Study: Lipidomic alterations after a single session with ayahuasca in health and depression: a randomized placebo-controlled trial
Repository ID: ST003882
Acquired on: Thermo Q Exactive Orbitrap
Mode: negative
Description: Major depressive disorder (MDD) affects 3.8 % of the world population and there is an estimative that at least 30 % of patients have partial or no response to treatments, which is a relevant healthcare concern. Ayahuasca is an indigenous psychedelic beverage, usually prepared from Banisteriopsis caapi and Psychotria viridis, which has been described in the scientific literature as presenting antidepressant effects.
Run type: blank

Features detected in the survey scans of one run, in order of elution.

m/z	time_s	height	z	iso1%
187.0612	787	2.8e5	-	-
395.1660	787	2.2e5	-	-
159.1026	787	2.1e5	-	-
561.2883	787	1.9e5	-	-
391.1978	787	1.9e5	-	-
257.0520	787	1.8e5	-	-
355.1763	787	1.7e5	-	-
437.1955	787	1.6e5	-	-
618.2984	787	3.3e5	-	-
159.9756	787	2.7e5	-	-
130.9921	787	2.7e5	-	-
180.0666	787	1.6e5	-	-
311.2226	787	1.5e5	-	-
380.0326	788	3.7e5	-	-
197.9302	788	3.4e5	-	-
141.0124	788	2.9e5	-	-
519.1489	788	2.6e5	-	-
141.0237	788	2.5e5	-	-
592.2812	788	1.9e5	-	-
182.9500	788	1.6e5	-	-
593.2770	789	2.9e5	-	-
214.1086	789	2.1e5	-	-
206.9945	789	1.9e5	-	-
419.2285	789	2.5e5	-	-
354.0138	790	3.7e5	-	-
520.2808	790	3.5e5	-	-
225.9945	790	3.4e5	-	-
317.1241	790	2.1e5	-	-
149.0094	790	2.1e5	-	-
433.2076	790	2.0e5	-	-
340.9340	790	2.0e5	-	-
450.1979	790	1.8e5	-	-
670.5736	790	1.8e5	-	-
100.9336	791	3.3e5	-	-
416.9203	791	3.2e5	-	-
253.1076	791	2.2e5	-	-
414.9232	792	3.5e5	-	-
615.3242	792	3.1e5	-	-
283.1186	792	2.3e5	-	-
334.9175	792	2.3e5	-	-
101.0608	792	2.2e5	-	-
141.0532	792	2.1e5	-	-
125.0432	792	3.5e5	-	-
364.9788	792	3.0e5	-	-
389.0766	792	2.9e5	-	-
365.9561	792	2.4e5	-	-
144.1110	792	2.1e5	-	-
397.3321	792	1.9e5	-	-
519.2402	792	1.9e5	-	-
523.9453	792	1.8e5	-	-
343.2125	792	1.8e5	-	-
602.9741	793	3.6e5	-	-
338.9372	793	3.5e5	-	-
443.0455	793	2.7e5	-	-
282.9756	793	2.5e5	-	-
402.9980	793	2.4e5	-	-
425.0534	793	2.2e5	-	-
250.9172	793	2.0e5	-	-
357.1558	793	2.0e5	-	-
547.3115	794	3.0e5	-	-
307.9977	794	2.6e5	-	-
207.0663	794	2.4e5	-	-
479.3225	794	2.3e5	-	-
487.2897	794	2.1e5	-	-
496.9265	795	3.1e5	-	-
250.9815	795	3.0e5	-	-
376.9542	795	2.4e5	-	-
461.2393	795	2.4e5	-	-
194.9886	795	2.4e5	-	-
526.9873	795	2.4e5	-	-
405.2128	795	2.3e5	-	-
345.2281	795	2.0e5	-	-
937.8971	795	1.9e5	-	-
441.9425	795	3.5e5	-	-
215.1653	795	3.3e5	-	-
274.9714	795	2.9e5	-	-
203.0093	795	2.8e5	-	-
327.1449	795	2.7e5	-	-
522.9684	795	2.7e5	-	-
141.0615	795	2.6e5	-	-
225.0380	795	2.4e5	-	-
241.0566	795	2.2e5	-	-
345.1917	795	2.2e5	-	-
437.0270	795	2.2e5	-	-
267.1238	795	1.6e5	-	-
604.9720	795	1.5e5	-	-
258.9843	796	3.3e5	-	-
541.3229	796	3.2e5	-	-
171.0663	796	2.9e5	-	-
551.0320	796	2.8e5	-	-
241.0712	796	2.7e5	-	-
455.0142	796	1.8e5	-	-
376.1958	796	1.6e5	-	-
483.0015	797	3.8e5	-	-
709.0214	797	2.7e5	-	-
286.0032	797	2.6e5	-	-
150.0560	797	2.5e5	-	-
257.0519	797	2.1e5	-	-
242.0282	797	2.1e5	-	-
260.9461	797	2.1e5	-	-
